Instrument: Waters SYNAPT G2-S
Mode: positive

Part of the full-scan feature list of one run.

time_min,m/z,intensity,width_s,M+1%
9.96,321.260,6.4e4,12,22
9.96,201.160,1.8e4,8,12
9.96,953.598,1.6e4,8,-
9.96,215.176,1.3e4,12,16
9.96,177.123,6.9e3,8,-
9.96,211.145,6.9e3,12,22
9.96,396.296,6.4e3,10,-
9.96,229.156,5.6e3,10,14
9.96,257.188,5.5e3,8,-
9.96,235.630,5.2e3,10,-
9.96,147.111,5.0e3,12,13
9.96,226.624,4.7e3,8,-
9.96,163.107,4.6e3,8,-
9.96,244.635,4.2e3,14,-
9.96,119.079,3.7e3,14,-
9.96,133.095,3.6e3,14,-
9.96,243.173,3.5e3,10,-
9.96,191.139,3.3e3,10,-
9.96,169.097,3.0e3,12,-
9.96,187.144,3.0e3,14,-
9.96,115.048,2.7e3,14,-
9.96,231.172,2.7e3,12,-
9.96,158.149,2.6e3,12,-
9.96,217.155,2.6e3,14,-
9.96,175.107,2.0e3,10,-
9.96,295.243,2.0e3,12,-
9.96,168.077,1.7e3,14,-
9.96,117.063,1.3e3,16,-
9.96,251.178,1.1e3,10,-
9.99,414.309,1.4e6,8,-
9.99,506.254,1.0e4,10,40
9.99,175.143,9.2e3,10,-
9.99,485.235,8.8e3,10,48
9.99,161.127,7.7e3,12,-
9.99,189.160,6.1e3,14,-
9.99,494.297,6.1e3,6,-
9.99,229.192,3.4e3,10,-
9.99,135.111,3.4e3,10,-
9.99,149.127,3.2e3,10,-
9.99,189.123,2.7e3,12,-
9.99,105.063,2.4e3,14,-
9.99,195.134,2.4e3,12,-
9.99,118.059,2.3e3,12,-
9.99,265.194,2.2e3,12,-
9.99,468.228,2.2e3,16,-
9.99,325.214,2.0e3,16,-
9.99,121.095,1.7e3,18,-
9.99,207.134,1.6e3,14,-
9.99,107.079,1.6e3,14,-
9.99,235.167,1.2e3,20,-
9.99,244.213,1.0e3,6,-
9.99,91.047,1.0e3,10,-
10.03,357.283,3.8e5,8,24
10.03,344.283,5.1e4,6,-
10.03,275.200,4.7e3,12,-
10.03,288.290,4.2e3,6,-
10.03,221.151,2.5e3,16,-
10.03,181.117,1.8e3,14,-
10.03,410.196,1.3e3,12,-
10.03,218.626,1.2e3,6,-
10.03,428.204,9.9e2,14,-
10.06,244.262,3.9e3,6,-
10.06,611.265,3.0e3,9,32
10.06,228.266,3.0e3,9,-
10.06,172.165,2.9e3,6,-
10.06,230.245,2.2e3,6,-
10.06,214.250,1.4e3,8,-
10.09,271.187,2.8e3,11,-
10.09,627.241,1.5e3,9,-
10.18,255.155,1.7e3,7,-
10.18,171.133,1.0e3,7,-
10.21,96.954,3.2e3,43,-
10.21,395.173,1.5e3,11,-
10.21,411.148,1.3e3,8,-
10.25,373.191,1.3e3,13,-
10.31,149.018,1.2e4,13,5
10.31,245.076,9.6e3,11,-
10.31,163.034,2.3e3,7,-
10.37,84.953,1.4e3,49,-
10.43,376.264,1.5e4,8,-
10.43,174.987,5.2e3,8,-
10.43,250.999,4.6e3,8,-
10.43,348.994,4.2e3,8,-
10.43,350.991,3.8e3,8,-
10.43,98.977,3.7e3,8,-
10.43,460.205,2.7e3,8,-
10.43,252.996,2.5e3,8,-
10.43,476.180,2.3e3,8,-
10.43,769.334,2.3e3,6,39
10.43,327.010,2.2e3,6,-
10.43,329.007,2.1e3,8,-
10.43,785.311,1.9e3,8,-
10.43,176.984,1.3e3,8,-
10.47,350.257,2.3e3,30,-
10.59,214.123,2.3e3,7,-
10.65,453.177,3.0e4,6,23
10.65,437.203,1.6e4,6,-
10.65,415.219,9.8e3,6,28
10.65,119.079,4.2e3,11,-
10.65,329.232,2.2e3,10,-
